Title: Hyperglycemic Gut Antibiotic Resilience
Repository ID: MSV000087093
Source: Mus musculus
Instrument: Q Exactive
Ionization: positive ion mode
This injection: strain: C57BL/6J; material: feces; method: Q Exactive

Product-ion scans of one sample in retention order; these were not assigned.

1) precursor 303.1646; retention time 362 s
[69.069,4.9]
[73.027,5.0]
[81.068,6.5]
[95.084,4.2]
[96.079,7.4]
[100.961,4.1]
[120.079,7.5]
[121.087,4.6]
[124.074,26.3]
[138.090,11.8]
[180.099,100.0]
[256.933,4.8]
[265.274,4.3]
[303.166,9.2]

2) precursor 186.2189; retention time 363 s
[57.069,16.3]
[59.940,11.1]
[74.095,7.4]
[75.934,3.8]
[96.877,3.3]
[100.966,6.3]
[115.953,11.9]
[116.961,3.5]
[118.966,9.6]
[119.973,7.1]
[130.157,20.6]
[133.963,7.6]
[162.965,4.1]
[186.219,100.0]

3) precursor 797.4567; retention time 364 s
[81.069,26.4]
[85.027,44.4]
[95.011,31.1]
[95.084,62.0]
[107.084,37.5]
[109.100,44.1]
[119.084,29.5]
[121.099,34.1]
[133.099,26.4]
[141.016,100.0]
[163.058,26.4]
[203.176,30.2]
[423.355,89.8]
[441.366,79.0]

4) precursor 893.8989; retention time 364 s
[56.049,26.6]
[70.064,48.9]
[72.080,16.4]
[74.059,20.9]
[84.043,47.3]
[84.080,100.0]
[86.095,73.8]
[87.054,13.2]
[102.054,16.3]
[104.051,17.9]
[110.070,9.7]
[120.079,23.1]
[129.100,67.7]
[136.074,12.5]

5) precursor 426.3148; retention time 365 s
[81.069,10.9]
[93.069,10.6]
[101.058,7.8]
[107.084,9.7]
[119.084,7.8]
[133.099,11.2]
[145.099,9.3]
[147.115,9.3]
[159.114,11.9]
[199.145,9.4]
[213.161,8.9]
[245.150,7.2]
[355.258,100.0]
[373.267,52.4]

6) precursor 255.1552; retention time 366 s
[57.069,21.1]
[95.084,14.8]
[105.032,82.5]
[107.084,13.9]
[109.100,29.7]
[111.079,10.8]
[137.021,10.7]
[139.073,14.2]
[149.130,10.7]
[151.146,12.5]
[194.069,12.2]
[195.135,100.0]
[209.093,65.8]
[255.155,15.4]

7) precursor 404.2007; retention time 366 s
[69.033,13.6]
[83.048,5.3]
[85.027,5.1]
[91.053,3.1]
[93.069,18.4]
[105.068,100.0]
[121.063,41.9]
[129.053,4.7]
[147.063,6.0]
[267.119,3.3]

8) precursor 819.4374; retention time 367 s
[269.059,7.3]
[299.069,10.5]
[343.060,11.4]
[361.067,15.5]
[643.182,6.0]
[783.092,6.6]
[819.438,100.0]

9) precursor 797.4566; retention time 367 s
[81.069,27.4]
[85.027,42.4]
[95.011,29.9]
[95.084,68.4]
[107.084,35.2]
[109.100,44.4]
[119.084,29.1]
[121.099,31.5]
[133.099,30.2]
[135.115,26.1]
[141.016,92.0]
[203.176,36.4]
[423.355,100.0]
[441.366,91.7]

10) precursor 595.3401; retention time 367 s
[120.079,3.9]
[124.074,10.1]
[138.089,5.8]
[180.099,100.0]
[303.166,29.5]
[305.181,5.8]

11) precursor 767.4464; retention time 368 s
[81.069,35.2]
[93.068,28.7]
[95.084,77.1]
[107.084,43.1]
[109.100,56.9]
[119.084,35.5]
[121.099,42.2]
[133.099,38.9]
[135.115,32.4]
[141.016,83.2]
[175.146,27.0]
[203.177,35.8]
[423.355,100.0]
[441.366,98.3]

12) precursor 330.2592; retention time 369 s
[57.069,10.4]
[67.053,2.9]
[70.064,5.9]
[71.085,3.4]
[73.027,79.0]
[84.080,2.9]
[109.099,2.9]
[116.069,6.3]
[162.853,3.1]
[180.944,2.9]
[212.234,9.9]
[258.239,5.8]
[284.255,22.5]
[330.259,100.0]

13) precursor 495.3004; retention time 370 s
[67.053,7.5]
[69.069,9.3]
[81.069,17.5]
[83.084,6.1]
[85.027,9.0]
[93.069,6.0]
[95.084,12.7]
[98.983,100.0]
[109.099,7.3]
[123.042,7.3]
[155.008,98.5]
[173.019,12.1]
[229.044,13.5]
[341.299,5.8]

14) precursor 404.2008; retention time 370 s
[69.033,12.2]
[83.048,3.8]
[85.027,3.3]
[93.069,21.2]
[105.068,100.0]
[111.042,3.5]
[121.063,39.5]
[129.053,4.4]
[147.063,4.1]
[267.118,4.0]
[387.174,4.2]

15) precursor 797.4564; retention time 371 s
[81.069,30.0]
[85.027,41.4]
[95.084,58.3]
[107.084,42.7]
[109.100,40.7]
[119.084,31.6]
[121.100,30.1]
[133.099,27.0]
[135.115,26.7]
[141.016,100.0]
[163.058,30.9]
[203.177,32.8]
[423.355,95.6]
[441.366,92.7]

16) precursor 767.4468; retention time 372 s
[81.069,41.0]
[93.069,28.5]
[95.084,100.0]
[107.084,46.8]
[109.100,54.4]
[119.084,36.2]
[121.099,46.8]
[133.099,35.7]
[135.115,34.1]
[141.016,92.4]
[161.131,30.3]
[203.176,40.8]
[423.355,92.2]
[441.366,93.7]

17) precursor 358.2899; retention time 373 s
[57.069,4.0]
[58.948,3.4]
[60.080,11.1]
[85.027,100.0]
[97.034,3.8]
[119.147,3.6]
[227.807,3.9]
[299.218,5.6]
[358.290,46.1]

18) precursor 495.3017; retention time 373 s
[57.033,10.7]
[57.069,4.9]
[67.053,10.0]
[69.069,6.5]
[81.069,13.8]
[83.084,5.1]
[95.084,15.9]
[98.983,100.0]
[123.042,5.3]
[155.008,83.5]
[173.019,16.8]
[229.044,17.5]
[341.300,5.7]
[428.811,5.1]

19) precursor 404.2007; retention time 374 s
[69.033,13.2]
[83.048,4.4]
[85.027,5.2]
[93.069,17.1]
[105.068,100.0]
[111.042,3.0]
[119.047,3.7]
[121.063,43.8]
[129.053,5.7]
[147.063,4.8]

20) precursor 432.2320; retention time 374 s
[69.033,5.0]
[79.053,5.2]
[93.068,11.7]
[105.068,100.0]
[121.063,27.1]
[172.158,3.7]
[267.119,5.6]
[387.175,4.2]

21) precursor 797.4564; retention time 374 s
[81.069,29.9]
[85.027,49.1]
[95.011,35.0]
[95.084,68.1]
[107.084,42.4]
[109.100,51.7]
[119.084,32.3]
[121.100,32.0]
[133.099,31.8]
[135.115,29.0]
[141.016,100.0]
[203.177,32.5]
[423.356,86.0]
[441.366,79.1]

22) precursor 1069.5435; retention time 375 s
[70.064,17.8]
[71.048,20.8]
[85.027,53.0]
[95.084,34.8]
[101.022,18.2]
[107.084,21.5]
[119.084,21.3]
[127.037,43.6]
[141.016,27.8]
[145.048,47.0]
[147.115,24.6]
[203.177,20.3]
[405.347,28.9]
[423.355,100.0]

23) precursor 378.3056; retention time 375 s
[83.059,4.3]
[95.059,48.2]
[109.074,3.2]
[110.069,3.8]
[122.069,4.0]
[122.082,3.2]
[234.091,2.3]
[303.274,3.9]
[305.256,2.7]
[305.291,48.3]
[324.991,2.5]
[332.301,40.7]
[334.317,7.4]
[378.305,100.0]

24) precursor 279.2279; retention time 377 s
[67.053,6.5]
[81.069,7.2]
[95.084,7.5]
[109.100,3.3]
[171.034,3.1]
[173.049,12.7]
[201.043,46.3]
[219.054,100.0]
[279.227,6.1]

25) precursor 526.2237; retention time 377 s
[67.926,6.5]
[70.948,5.6]
[79.052,6.4]
[114.910,6.7]
[151.073,7.8]
[355.258,16.9]
[403.713,7.2]
[455.749,8.1]
[522.752,8.1]
[526.223,100.0]

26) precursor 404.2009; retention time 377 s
[69.033,12.4]
[70.064,5.0]
[83.048,3.7]
[85.027,3.9]
[86.095,3.7]
[93.069,22.5]
[105.069,100.0]
[111.899,4.0]
[121.063,39.0]
[147.063,3.9]
[199.256,3.5]
[272.984,3.9]
[363.679,3.6]
[388.240,4.1]

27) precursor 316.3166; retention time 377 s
[57.069,23.8]
[60.044,6.0]
[67.053,3.2]
[70.064,8.7]
[71.085,13.1]
[72.928,3.1]
[81.069,3.5]
[85.100,5.6]
[88.074,16.9]
[106.085,28.4]
[204.129,3.9]
[256.259,3.7]
[280.231,2.9]
[316.316,100.0]

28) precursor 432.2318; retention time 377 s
[55.017,3.7]
[69.033,15.8]
[83.048,5.2]
[93.069,10.6]
[105.068,100.0]
[117.068,4.7]
[119.084,16.9]
[121.063,28.0]
[133.099,8.6]
[151.826,5.1]
[248.806,4.7]
[267.118,5.5]

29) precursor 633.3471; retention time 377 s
[60.080,25.4]
[67.053,16.1]
[79.053,13.7]
[81.069,9.0]
[85.027,100.0]
[91.053,20.5]
[93.068,9.8]
[95.084,9.5]
[105.069,12.5]
[119.084,9.8]
[131.084,7.6]
[143.084,8.4]
[144.100,11.7]
[633.352,97.7]

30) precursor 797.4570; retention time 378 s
[81.069,32.7]
[85.027,49.7]
[91.038,29.1]
[95.011,33.2]
[95.084,76.5]
[107.084,40.4]
[109.100,52.9]
[119.084,34.9]
[121.099,39.1]
[141.016,100.0]
[163.058,26.8]
[203.177,33.4]
[423.355,85.4]
[441.365,70.3]
